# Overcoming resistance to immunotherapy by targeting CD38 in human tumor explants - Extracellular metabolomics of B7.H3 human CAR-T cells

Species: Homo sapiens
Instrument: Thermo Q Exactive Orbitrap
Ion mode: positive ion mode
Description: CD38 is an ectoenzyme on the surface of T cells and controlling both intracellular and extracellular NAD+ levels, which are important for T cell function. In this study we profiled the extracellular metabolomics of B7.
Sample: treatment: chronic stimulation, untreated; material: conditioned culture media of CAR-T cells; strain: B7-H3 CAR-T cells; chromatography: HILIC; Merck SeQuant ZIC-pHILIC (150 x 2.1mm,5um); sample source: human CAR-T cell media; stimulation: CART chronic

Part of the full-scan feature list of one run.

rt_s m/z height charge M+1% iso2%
207 195.059 1.8e6 - - -
207 272.060 1.1e6 - - -
207 234.079 8.0e5 - - -
207 120.056 7.3e5 - - -
207 430.099 5.3e5 - - -
207 185.083 4.6e5 - - -
209 204.123 3.3e6 1 12 -
209 221.104 2.9e6 1 10 10
209 343.131 2.2e6 1 20 -
209 245.150 1.4e6 - - -
209 216.069 1.1e6 - - -
209 258.097 1.0e6 - - -
209 241.118 8.7e5 - - -
209 274.092 8.5e5 - - -
209 301.103 8.4e5 - - -
209 128.954 7.9e5 - - -
209 268.118 6.7e5 - - -
209 342.134 6.5e5 - - -
209 233.092 6.1e5 - - -
209 224.103 5.1e5 - - -
209 254.064 4.7e5 - - -
209 325.129 4.7e5 - - -
209 212.140 4.2e5 - - -
209 271.064 4.2e5 - - -
209 277.016 3.9e5 - - -
210 242.114 3.2e6 1 12 -
210 207.074 2.9e6 - - -
210 127.081 2.7e6 - - -
210 154.061 1.0e6 - - -
210 160.133 6.4e5 - - -
210 284.129 4.5e5 - - -
211 127.070 5.1e5 - - -
212 222.097 2.7e6 - - -
212 285.125 1.6e6 1 24 -
212 265.118 7.7e5 - - -
212 127.098 7.2e5 - - -
212 127.077 6.5e5 - - -
212 186.090 5.8e5 - - -
213 201.087 2.9e6 1 11 -
213 137.046 2.9e6 - - -
